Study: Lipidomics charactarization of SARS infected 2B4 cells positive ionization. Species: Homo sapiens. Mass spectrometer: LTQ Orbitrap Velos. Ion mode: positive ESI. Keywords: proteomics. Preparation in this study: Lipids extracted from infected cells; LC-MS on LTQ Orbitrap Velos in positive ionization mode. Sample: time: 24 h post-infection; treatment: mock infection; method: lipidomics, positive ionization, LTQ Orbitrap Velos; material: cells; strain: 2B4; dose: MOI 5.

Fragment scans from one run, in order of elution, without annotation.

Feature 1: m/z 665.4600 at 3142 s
MZ|Relative
552.3942|54
553.3807|134
608.4690|211
609.4138|999
610.0737|38

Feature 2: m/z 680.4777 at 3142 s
MZ|Relative
184.0728|303
441.2049|142
442.2104|71
511.2858|181
512.2939|145
550.3011|82
566.3469|103
567.3480|723
568.3531|999
624.4066|125

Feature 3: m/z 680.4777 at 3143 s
MZ|Relative
567.4534|46
568.4335|87
622.8235|39
623.4579|273
624.4553|999
662.6000|103
663.4999|82

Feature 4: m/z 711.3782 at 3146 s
MZ|Relative
319.3068|182
337.3194|999
339.9862|201
655.5078|105
694.2598|609

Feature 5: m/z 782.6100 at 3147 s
MZ|Relative
184.0535|537
389.3268|235
390.3234|428
391.3282|246
392.3095|743
393.2936|999
394.2653|456
641.6254|239
723.5176|519
764.6345|262

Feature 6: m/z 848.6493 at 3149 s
MZ|Relative
184.0131|999
526.3335|39
663.6625|74
707.6313|719
747.5600|47
788.6382|74
789.7130|46

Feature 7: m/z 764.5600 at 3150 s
MZ|Relative
184.0726|999
185.0762|219
186.0770|129
295.3174|33

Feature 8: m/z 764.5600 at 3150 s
MZ|Relative
184.0177|999
185.0046|259
186.0373|173
294.3048|77
295.2875|80
378.2766|359
387.3544|167
579.5569|153
623.5370|638
746.5995|92

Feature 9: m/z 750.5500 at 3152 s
MZ|Relative
184.0231|87
359.2355|115
361.2563|196
364.2501|999
365.2542|57
387.2794|468
390.2789|773
392.2710|406
609.5591|136
732.5670|350

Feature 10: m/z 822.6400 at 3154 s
MZ|Relative
184.0121|999
554.3580|34
637.6453|36
681.6180|630
762.6089|38
763.6627|108

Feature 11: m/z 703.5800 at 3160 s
MZ|Relative
184.0166|999
339.2703|95
340.2598|101
364.2418|374
365.2438|319
647.4653|35
685.5836|245

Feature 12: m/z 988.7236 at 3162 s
MZ|Relative
603.7144|223
689.8116|218
713.6353|194
715.8947|197
931.6790|312
970.4747|499
971.2142|315
971.9709|288
975.9918|250
988.7252|999

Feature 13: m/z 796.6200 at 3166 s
MZ|Relative
184.0211|729
184.8966|42
655.5988|999
736.5995|83
737.5688|302

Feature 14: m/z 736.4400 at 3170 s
MZ|Relative
184.0726|999
185.0762|258
186.0769|108
294.3142|57

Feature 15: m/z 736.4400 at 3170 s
MZ|Relative
184.0273|999
185.0243|214
321.9914|198
323.0366|53
361.3635|101
362.3625|251
379.3896|304
380.3824|851
718.4176|85
719.4212|492

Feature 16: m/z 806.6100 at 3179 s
MZ|Relative
95.0853|43
119.0851|46
133.1007|36
184.0727|999
294.3146|40
348.3612|42
361.2722|117
392.2910|68
415.3190|247
446.3380|73

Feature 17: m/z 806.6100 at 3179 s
MZ|Relative
184.0201|156
361.2629|170
392.2894|656
415.3150|363
418.3128|77
420.3355|89
421.3270|132
446.3618|999
665.6365|200
788.6392|263

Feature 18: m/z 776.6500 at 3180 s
MZ|Relative
183.9972|999
184.9897|211
185.9945|57
385.2460|92
390.2695|34
392.2530|256
733.5386|57
758.5891|65

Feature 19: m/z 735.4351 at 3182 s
MZ|Relative
184.0328|441
184.9992|52
321.9937|228
361.3676|333
379.3625|999
718.3165|489

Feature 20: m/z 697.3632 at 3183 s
MZ|Relative
305.3004|150
323.2987|999
340.0021|226
585.4799|54
641.5033|584
680.2697|812

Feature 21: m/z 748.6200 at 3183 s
MZ|Relative
184.0397|999
185.0146|69
364.2715|157
385.2501|61
607.5980|152

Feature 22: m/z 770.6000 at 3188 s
MZ|Relative
184.0285|554
627.5912|38
628.6794|66
629.5964|999
711.5735|203
727.5264|32

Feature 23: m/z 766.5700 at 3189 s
MZ|Relative
184.0311|690
361.2573|37
378.2781|101
389.2943|44
406.2818|188
526.3149|74
625.5540|999
707.5712|138
748.6326|50
749.5505|45

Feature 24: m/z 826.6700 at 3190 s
MZ|Relative
184.0145|396
184.9922|50
627.5886|999
641.6119|37
646.7414|34
685.6631|197
767.6017|58
783.5790|95
808.7162|180

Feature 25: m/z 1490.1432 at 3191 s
MZ|Relative
716.6537|215
718.5566|335
732.6116|280
744.7426|604
746.7572|999
758.6506|386
760.7856|269
772.6632|666
774.7108|343
1431.3823|285

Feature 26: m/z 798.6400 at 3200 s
MZ|Relative
184.0441|983
185.0035|64
613.5890|32
657.6526|999
737.6442|36
738.6249|343
739.5964|249
755.5814|55

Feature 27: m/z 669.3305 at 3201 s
MZ|Relative
277.2596|88
295.2798|684
311.3326|107
340.0039|223
341.3446|108
383.3601|105
612.5095|164
613.4998|343
650.7872|122
652.2171|999

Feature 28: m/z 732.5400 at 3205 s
MZ|Relative
184.0359|804
339.2665|145
340.2764|225
341.2729|131
365.3146|41
392.2995|610
393.3019|999
394.3093|641
591.6058|562
714.6291|306

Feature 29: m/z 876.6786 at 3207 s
MZ|Relative
184.0257|999
564.5298|34
577.5871|131
603.6321|81
691.6974|108
735.6982|49
859.7698|33
876.6817|51

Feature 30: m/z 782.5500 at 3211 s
MZ|Relative
184.0302|587
390.2888|217
420.3450|329
421.3288|585
422.3253|342
602.6147|599
620.6351|275
641.6278|999
723.5254|749
764.6662|219
